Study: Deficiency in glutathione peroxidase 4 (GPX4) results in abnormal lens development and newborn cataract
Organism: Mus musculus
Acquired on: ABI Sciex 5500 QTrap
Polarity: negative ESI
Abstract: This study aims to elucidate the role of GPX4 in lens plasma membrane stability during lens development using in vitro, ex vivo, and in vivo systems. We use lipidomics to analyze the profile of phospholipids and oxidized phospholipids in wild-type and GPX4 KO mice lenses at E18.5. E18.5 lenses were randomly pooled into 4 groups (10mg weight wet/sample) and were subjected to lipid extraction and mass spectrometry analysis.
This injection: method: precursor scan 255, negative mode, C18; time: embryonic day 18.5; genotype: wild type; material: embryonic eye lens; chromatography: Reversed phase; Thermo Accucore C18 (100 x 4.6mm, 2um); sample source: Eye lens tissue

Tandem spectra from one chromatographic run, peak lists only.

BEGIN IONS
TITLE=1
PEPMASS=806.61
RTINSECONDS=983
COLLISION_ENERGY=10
255.24 76
256.16 3
281.27 7
283.27 15
359.05 3
387.10 8
462.23 4
474.90 6
476.97 5
480.17 7
508.26 83
582.85 8
642.99 4
686.88 4
746.37 100
746.75 7
766.85 3
806.75 4
END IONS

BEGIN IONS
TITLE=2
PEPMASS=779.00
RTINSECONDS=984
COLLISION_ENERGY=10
255.24 100
256.21 29
329.06 24
417.08 42
434.87 23
464.89 30
480.21 35
481.22 56
482.96 42
544.82 26
552.95 31
554.95 25
594.92 42
718.38 43
718.89 25
719.38 63
758.87 44
779.13 44
END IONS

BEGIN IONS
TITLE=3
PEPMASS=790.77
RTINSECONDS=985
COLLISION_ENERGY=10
255.22 38
377.15 10
403.19 14
403.42 5
414.93 6
466.21 5
466.95 5
474.25 16
492.24 100
493.27 4
496.88 4
514.89 5
526.85 8
586.93 6
670.85 9
730.40 60
770.92 5
790.89 7
END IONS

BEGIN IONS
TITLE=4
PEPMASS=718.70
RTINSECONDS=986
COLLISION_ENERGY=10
253.20 21
255.23 100
394.95 21
420.95 26
426.98 17
439.00 26
442.95 22
452.24 18
480.26 19
494.89 33
514.89 19
574.83 31
578.90 25
598.82 36
618.81 34
658.91 18
698.85 19
718.89 79
END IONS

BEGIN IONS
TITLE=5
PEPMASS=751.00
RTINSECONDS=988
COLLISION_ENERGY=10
395.07 36
410.96 36
417.05 44
487.00 38
506.98 46
522.91 34
526.90 32
564.89 49
566.91 48
570.88 34
604.96 38
606.94 28
670.91 44
690.78 51
710.78 49
730.86 92
732.68 28
750.92 100
END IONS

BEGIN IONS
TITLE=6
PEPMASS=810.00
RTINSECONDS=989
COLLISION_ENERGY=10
255.16 18
303.30 59
306.23 32
337.04 17
419.19 41
437.15 23
456.90 27
502.05 40
521.91 25
605.90 22
625.85 20
643.95 23
645.89 18
665.91 23
729.91 23
749.83 17
769.89 22
809.89 100
END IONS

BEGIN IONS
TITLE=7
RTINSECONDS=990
322.69 6
358.64 17
370.00 7
400.65 9
408.75 9
465.27 11
472.00 7
506.00 7
530.45 6
701.27 8
718.43 77
730.95 16
746.18 34
764.88 9
778.80 100
791.11 33
805.61 96
832.33 17
END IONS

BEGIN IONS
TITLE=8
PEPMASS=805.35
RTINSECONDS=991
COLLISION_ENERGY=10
255.23 34
256.23 17
278.95 7
281.22 41
282.24 22
342.98 7
345.05 13
346.92 7
409.06 7
419.15 9
472.05 7
480.16 8
480.91 9
481.16 8
506.22 33
507.19 10
621.01 15
745.40 100
END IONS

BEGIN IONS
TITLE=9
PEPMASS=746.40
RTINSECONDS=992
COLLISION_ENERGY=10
255.22 100
282.25 21
283.23 45
363.03 43
436.19 28
449.80 22
476.80 25
498.90 32
508.27 30
542.02 24
560.96 31
562.88 39
578.84 22
601.98 28
605.91 22
665.91 22
726.84 54
746.39 78
END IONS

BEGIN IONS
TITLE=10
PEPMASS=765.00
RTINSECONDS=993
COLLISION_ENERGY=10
311.00 31
452.91 32
454.05 25
466.17 28
467.20 35
520.92 36
538.90 31
540.80 24
561.00 34
580.89 47
600.88 49
620.90 24
624.83 44
664.86 28
684.86 25
724.84 31
744.91 36
764.82 100
END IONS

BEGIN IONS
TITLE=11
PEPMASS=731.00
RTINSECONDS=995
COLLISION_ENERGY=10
315.05 21
354.99 23
386.92 29
398.97 24
403.10 24
432.95 52
462.91 26
505.01 21
526.89 32
550.85 25
590.84 33
626.90 23
630.93 28
650.89 40
670.87 22
690.85 23
710.86 41
730.89 100
END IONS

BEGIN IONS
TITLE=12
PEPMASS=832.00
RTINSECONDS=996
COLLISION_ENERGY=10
255.21 4
281.23 32
283.25 8
307.19 5
309.29 42
309.61 5
406.85 4
508.23 30
527.90 4
605.95 3
607.90 4
611.87 7
625.90 4
641.86 4
751.76 4
771.48 100
772.42 65
831.81 11
END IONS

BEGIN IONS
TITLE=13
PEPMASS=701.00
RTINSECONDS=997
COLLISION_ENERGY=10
390.96 40
418.87 31
422.91 30
450.85 46
456.93 50
474.98 31
476.91 53
496.92 83
536.90 58
560.88 36
580.83 31
600.89 54
612.92 35
620.84 62
640.90 31
660.88 48
680.93 35
700.90 100
END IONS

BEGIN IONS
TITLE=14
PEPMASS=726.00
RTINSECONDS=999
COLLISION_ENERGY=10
281.20 76
369.94 19
433.90 38
436.96 23
438.92 20
462.24 100
481.97 23
505.96 25
521.83 26
580.10 35
602.05 28
605.95 21
625.89 58
665.88 19
685.82 20
705.95 49
725.86 78
726.36 42
END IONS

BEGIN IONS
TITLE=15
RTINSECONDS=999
323.20 4
337.62 4
358.91 12
371.00 4
399.40 6
418.64 4
532.25 5
574.90 6
623.50 16
632.83 4
661.25 4
700.70 15
717.83 48
745.52 35
763.95 15
778.98 100
791.06 27
806.18 88
END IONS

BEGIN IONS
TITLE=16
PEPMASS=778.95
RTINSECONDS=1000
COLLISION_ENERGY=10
255.25 100
313.13 8
322.99 10
331.15 24
343.02 8
384.99 13
422.98 11
456.91 11
480.19 37
487.00 8
494.88 15
507.10 9
514.95 12
578.83 11
678.92 15
718.41 58
719.37 28
778.95 31
END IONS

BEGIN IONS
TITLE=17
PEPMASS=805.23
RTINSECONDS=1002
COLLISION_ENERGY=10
255.27 32
281.17 31
282.20 8
346.94 7
361.04 11
362.90 9
367.05 8
398.87 8
429.02 12
481.23 30
507.33 14
532.93 16
598.80 11
618.91 8
664.76 8
744.98 8
745.35 100
764.99 11
END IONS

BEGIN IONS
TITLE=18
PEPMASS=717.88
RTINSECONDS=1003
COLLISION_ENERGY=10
255.23 49
401.94 20
435.98 19
447.98 26
453.90 17
473.95 31
477.88 31
517.89 18
530.04 27
553.91 22
557.90 17
597.97 19
613.84 16
617.89 38
637.93 31
657.92 34
697.90 25
717.92 100
END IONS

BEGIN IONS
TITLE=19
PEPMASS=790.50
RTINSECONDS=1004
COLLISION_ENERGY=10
255.25 36
281.23 5
327.36 8
381.95 4
403.18 10
437.14 3
466.24 9
474.26 15
492.25 100
546.87 5
572.96 3
648.90 3
686.90 4
729.85 5
730.41 88
730.93 16
770.95 4
790.84 7
END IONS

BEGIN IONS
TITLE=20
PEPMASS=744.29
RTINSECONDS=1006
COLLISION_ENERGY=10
255.19 48
281.25 100
283.24 31
384.02 13
403.94 13
429.89 8
437.90 9
439.86 8
480.21 23
506.21 9
543.95 18
556.88 13
560.07 13
583.86 12
603.83 13
663.90 13
743.92 19
744.35 36
END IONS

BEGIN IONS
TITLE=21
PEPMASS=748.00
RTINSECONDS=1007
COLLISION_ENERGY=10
303.26 28
336.09 30
366.01 21
405.91 31
543.93 51
559.90 23
563.90 29
583.89 20
603.86 21
623.91 25
627.96 39
667.86 21
687.43 21
687.92 34
688.42 23
707.87 30
727.83 34
747.87 100
END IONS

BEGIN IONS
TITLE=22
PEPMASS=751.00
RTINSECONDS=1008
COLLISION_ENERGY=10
380.91 31
424.90 21
468.99 21
478.88 38
504.86 24
526.90 38
546.91 28
566.90 25
586.87 46
590.91 30
606.88 37
630.90 28
650.84 29
670.91 55
690.86 35
710.87 36
730.85 37
750.89 100
END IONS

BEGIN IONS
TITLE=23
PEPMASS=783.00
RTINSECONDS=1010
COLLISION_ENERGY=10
361.04 37
410.90 28
460.99 29
470.88 30
474.95 30
498.95 50
534.88 28
538.90 34
558.93 31
572.92 72
598.81 50
602.90 32
618.89 29
622.86 29
642.89 39
722.91 55
743.01 28
782.81 100
END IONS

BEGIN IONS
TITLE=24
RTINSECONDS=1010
314.65 3
322.34 20
341.00 8
358.58 25
363.21 8
400.40 3
405.12 9
446.88 8
573.88 8
673.92 5
701.26 8
718.52 18
730.52 11
745.70 30
765.68 8
778.90 100
791.16 14
805.74 52
END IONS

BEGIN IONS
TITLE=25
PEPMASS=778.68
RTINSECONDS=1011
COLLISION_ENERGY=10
255.23 100
331.36 8
391.23 7
400.98 4
422.90 4
431.05 7
452.90 4
472.90 3
475.04 3
478.86 4
480.22 39
536.86 3
554.95 3
578.82 4
614.93 4
658.97 6
718.37 83
778.80 7
END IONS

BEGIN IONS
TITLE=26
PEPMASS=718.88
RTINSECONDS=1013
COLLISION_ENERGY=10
255.23 98
327.10 49
362.97 40
454.90 37
475.05 42
482.98 70
490.91 37
510.93 60
512.98 70
514.89 51
528.97 56
544.96 40
554.89 42
638.86 53
658.97 100
678.82 51
698.90 67
718.92 72
END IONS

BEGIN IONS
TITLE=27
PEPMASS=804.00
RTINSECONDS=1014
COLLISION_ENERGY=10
255.21 16
255.85 13
281.24 23
319.15 6
336.02 4
375.97 5
462.20 8
480.19 33
506.19 10
579.92 4
598.10 11
659.81 5
743.51 4
744.37 100
745.29 7
763.82 12
803.74 5
804.20 4
END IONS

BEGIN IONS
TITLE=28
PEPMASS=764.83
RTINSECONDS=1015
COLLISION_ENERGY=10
255.21 62
303.20 40
377.25 44
424.99 42
444.90 33
466.24 91
474.97 31
518.80 40
540.93 42
565.47 100
604.91 82
624.92 53
644.94 44
696.88 36
704.41 76
718.35 100
744.84 44
764.97 40
END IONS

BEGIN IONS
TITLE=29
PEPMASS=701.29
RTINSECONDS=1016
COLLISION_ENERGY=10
325.02 39
365.08 47
417.01 37
433.01 50
436.93 86
452.89 100
456.92 35
460.98 46
476.89 37
492.92 45
516.89 48
536.91 71
554.86 47
580.89 46
620.89 48
640.85 63
680.88 46
701.35 70
END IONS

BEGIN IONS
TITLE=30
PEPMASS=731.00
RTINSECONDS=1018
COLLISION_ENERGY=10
313.00 30
324.97 42
347.01 30
384.96 54
478.92 52
486.93 45
504.97 49
526.91 63
546.90 54
564.90 35
570.90 36
606.92 40
610.94 36
650.99 36
670.90 76
690.84 44
710.88 33
730.85 100
END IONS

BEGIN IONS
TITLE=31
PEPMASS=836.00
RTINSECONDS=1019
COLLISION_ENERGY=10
283.25 43
285.50 25
311.32 49
312.38 22
329.19 93
331.22 74
411.95 29
419.21 82
420.22 36
424.00 42
429.88 32
437.16 100
438.14 28
508.19 19
749.35 40
775.44 81
815.89 100
835.81 31
END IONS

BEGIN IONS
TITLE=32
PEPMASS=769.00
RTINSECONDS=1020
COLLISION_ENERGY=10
357.01 60
414.89 38
437.00 53
438.93 72
442.94 38
452.91 47
456.91 100
491.00 52
496.88 68
507.00 40
536.95 40
544.91 82
584.89 80
688.85 45
708.85 82
728.85 53
748.88 40
768.88 43
END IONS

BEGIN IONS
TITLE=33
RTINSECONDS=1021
398.82 6
419.09 12
447.36 25
478.40 4
608.25 7
619.50 3
647.25 10
673.93 9
690.15 3
701.64 49
716.80 100
744.26 8
761.17 88
766.70 12
778.88 47
783.50 3
805.90 79
836.50 10
END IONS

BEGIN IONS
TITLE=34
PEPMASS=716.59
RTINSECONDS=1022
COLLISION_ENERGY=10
253.29 8
255.23 59
281.22 100
283.29 11
345.15 9
352.98 8
362.92 6
375.17 4
377.08 11
378.96 4
388.90 17
444.95 3
452.15 36
460.19 3
486.98 8
616.96 4
716.35 27
716.71 15
END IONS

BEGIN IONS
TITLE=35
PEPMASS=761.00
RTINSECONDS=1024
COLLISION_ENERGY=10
152.95 44
153.19 25
255.20 19
256.20 14
281.28 13
282.21 10
391.18 74
392.15 48
409.14 100
410.20 26
417.25 17
418.11 10
419.12 12
420.16 41
437.21 28
536.89 12
673.31 15
674.34 58
END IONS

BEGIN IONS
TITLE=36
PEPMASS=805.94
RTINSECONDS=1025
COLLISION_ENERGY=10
255.24 89
256.21 27
281.25 30
309.20 25
366.05 27
379.94 35
382.90 57
391.17 100
409.19 34
419.20 20
439.96 63
444.90 20
461.91 22
480.21 35
489.03 27
517.93 34
556.00 34
719.30 30
END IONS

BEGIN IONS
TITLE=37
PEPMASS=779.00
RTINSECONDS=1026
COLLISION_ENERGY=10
255.29 43
333.09 68
347.02 44
366.99 47
372.96 42
402.92 61
430.87 41
432.95 49
446.91 43
470.88 100
487.09 35
490.94 81
492.88 54
494.84 35
530.98 46
574.91 54
760.71 67
778.84 73
END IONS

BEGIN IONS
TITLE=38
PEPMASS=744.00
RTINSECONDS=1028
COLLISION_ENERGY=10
281.25 40
330.00 16
368.08 19
371.94 16
375.12 30
395.98 16
473.88 16
519.95 19
595.87 26
621.63 21
663.66 18
665.59 100
667.58 46
667.83 18
706.47 27
723.66 23
726.30 19
743.83 20
END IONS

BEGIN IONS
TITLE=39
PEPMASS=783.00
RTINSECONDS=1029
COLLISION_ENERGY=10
314.92 13
324.95 13
390.99 13
402.98 15
410.82 18
414.94 16
419.19 13
466.98 16
514.89 20
704.62 23
722.88 15
724.50 52
726.57 25
742.63 35
744.45 30
762.46 94
763.50 17
764.44 100
END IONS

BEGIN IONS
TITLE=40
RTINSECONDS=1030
340.00 31
359.31 54
390.75 31
399.00 46
421.85 19
462.71 23
579.20 100
689.40 23
716.89 27
733.80 15
777.29 12
END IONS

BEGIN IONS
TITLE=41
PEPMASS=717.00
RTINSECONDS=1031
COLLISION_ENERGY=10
300.97 26
307.10 24
313.02 24
346.98 26
364.97 42
370.98 37
376.92 31
424.89 24
428.89 26
432.92 34
468.89 24
498.70 50
500.80 46
656.96 24
660.64 34
676.53 33
678.50 100
716.84 64
END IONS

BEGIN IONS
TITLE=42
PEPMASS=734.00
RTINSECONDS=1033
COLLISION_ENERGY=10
255.23 18
328.92 17
335.95 18
357.95 17
381.87 18
391.20 42
405.95 23
409.19 100
421.90 17
469.91 51
476.10 23
497.69 20
549.88 41
586.85 28
656.65 18
713.89 55
716.62 16
733.81 29
END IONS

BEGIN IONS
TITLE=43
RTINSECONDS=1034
301.14 38
314.20 12
378.00 25
386.60 19
402.12 100
438.00 12
450.00 50
496.82 31
514.00 12
537.00 38
541.00 38
596.50 6
734.33 53
779.33 16
805.50 6
END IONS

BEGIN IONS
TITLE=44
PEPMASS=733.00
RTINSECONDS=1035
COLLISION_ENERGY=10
309.01 70
311.05 100
328.89 35
331.02 36
349.02 41
352.99 41
358.98 39
372.86 45
388.98 36
390.89 38
410.96 39
420.89 58
422.89 39
480.90 41
488.95 55
494.89 44
632.87 36
732.90 79
END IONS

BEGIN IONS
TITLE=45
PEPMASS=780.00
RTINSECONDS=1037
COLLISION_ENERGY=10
316.05 23
341.14 27
357.99 29
369.15 40
381.95 35
422.03 100
426.89 23
432.91 21
460.80 40
492.04 35
505.92 23
511.93 42
526.80 40
527.96 88
535.88 46
615.95 35
726.90 29
779.85 31
END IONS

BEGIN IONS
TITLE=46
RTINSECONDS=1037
352.00 31
358.50 100
511.50 31
END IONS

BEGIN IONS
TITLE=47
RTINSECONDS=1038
360.60 50
437.08 75
469.40 100
END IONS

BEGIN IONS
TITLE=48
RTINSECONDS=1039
301.85 28
322.50 33
358.94 67
377.21 100
399.50 44
END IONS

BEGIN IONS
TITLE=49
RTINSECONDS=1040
368.80 100
380.00 100
426.20 100
718.00 100
END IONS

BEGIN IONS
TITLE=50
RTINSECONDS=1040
319.67 100
385.50 14
420.75 57
END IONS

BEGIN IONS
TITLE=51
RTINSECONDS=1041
301.20 33
318.80 83
334.80 33
337.50 33
341.14 100
351.71 100
363.57 83
715.40 50
760.33 58
END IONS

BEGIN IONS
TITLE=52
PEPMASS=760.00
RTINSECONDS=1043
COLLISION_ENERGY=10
153.04 15
255.21 45
281.24 10
283.26 8
299.98 6
391.18 85
391.89 5
395.01 9
401.90 6
409.16 100
417.15 30
419.20 27
435.18 19
437.16 33
567.91 8
673.31 77
759.85 10
760.30 9
END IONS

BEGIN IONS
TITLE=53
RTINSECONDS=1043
409.31 100
474.40 43
590.00 57
719.50 43
END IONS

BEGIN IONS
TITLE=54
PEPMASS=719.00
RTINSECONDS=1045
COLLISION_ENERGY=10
370.87 19
374.99 19
404.96 17
415.05 21
430.90 21
434.90 21
458.98 27
486.85 22
494.91 20
538.99 22
558.91 19
634.92 32
638.88 20
659.01 22
678.81 26
680.85 26
698.92 30
718.89 100
END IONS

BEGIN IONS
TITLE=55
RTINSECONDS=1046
358.71 100
418.82 37
427.89 26
END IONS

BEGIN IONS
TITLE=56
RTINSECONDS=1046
302.91 44
320.00 44
324.00 22
340.60 33
359.08 94
386.79 100
446.33 28
467.12 78
END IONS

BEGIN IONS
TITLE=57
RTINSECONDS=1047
342.00 44
358.85 56
378.40 67
386.60 67
449.50 89
579.00 100
END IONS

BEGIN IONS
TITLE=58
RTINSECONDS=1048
314.00 24
342.00 24
422.00 100
497.57 59
724.00 24
780.75 47
END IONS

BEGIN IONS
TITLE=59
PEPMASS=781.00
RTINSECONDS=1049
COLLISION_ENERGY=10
303.00 21
319.00 21
324.95 35
333.09 26
354.95 22
368.91 24
376.96 24
402.94 35
425.00 22
459.90 28
484.90 22
534.86 27
576.88 42
636.84 30
676.86 33
720.87 35
760.86 35
780.88 100
END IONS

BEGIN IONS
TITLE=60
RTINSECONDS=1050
302.00 27
339.50 53
342.82 13
355.00 100
362.71 10
398.85 17
404.33 23
441.29 10
447.25 50
470.75 37
END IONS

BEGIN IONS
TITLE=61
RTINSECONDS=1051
303.14 38
314.50 6
358.40 100
398.00 25
403.88 44
423.25 50
545.00 28
563.25 47
END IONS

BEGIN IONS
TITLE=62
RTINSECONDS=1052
358.60 30
404.75 43
467.80 100
472.75 35
480.71 13
515.00 39
END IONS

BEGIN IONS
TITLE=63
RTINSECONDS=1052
302.00 53
358.29 40
478.00 27
518.71 20
533.75 100
760.50 27
791.00 27
END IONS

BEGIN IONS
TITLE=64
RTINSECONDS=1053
358.60 88
727.75 100
END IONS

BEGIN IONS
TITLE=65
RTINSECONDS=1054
355.71 100
427.50 89
454.43 37
492.00 44
797.10 59
END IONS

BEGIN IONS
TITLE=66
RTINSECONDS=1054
365.40 100
404.29 17
END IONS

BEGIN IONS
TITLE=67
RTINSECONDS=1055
334.15 48
342.20 19
358.82 48
424.82 48
462.00 86
551.00 100
END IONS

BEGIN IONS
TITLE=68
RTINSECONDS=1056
362.50 100
END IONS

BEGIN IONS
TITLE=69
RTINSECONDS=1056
321.00 51
359.16 100
365.57 24
374.82 24
423.71 7
539.71 15
END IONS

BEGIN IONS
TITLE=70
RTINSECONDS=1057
303.12 50
362.33 50
378.00 14
398.46 46
404.00 14
428.27 100
448.70 54
660.60 43
END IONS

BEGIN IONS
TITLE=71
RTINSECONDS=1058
314.12 27
335.12 64
358.53 100
367.57 45
399.50 9
476.00 18
531.75 36
END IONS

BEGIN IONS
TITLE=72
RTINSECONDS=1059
314.64 14
321.50 19
359.18 54
389.10 100
398.33 38
512.60 32
778.71 8
END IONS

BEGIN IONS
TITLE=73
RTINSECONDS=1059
318.00 75
338.50 75
364.50 67
406.60 50
426.60 25
492.25 33
511.24 29
515.31 58
532.00 100
END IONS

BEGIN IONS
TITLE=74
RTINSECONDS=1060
324.33 18
358.15 18
381.85 18
419.25 79
422.43 11
440.60 21
447.89 100
END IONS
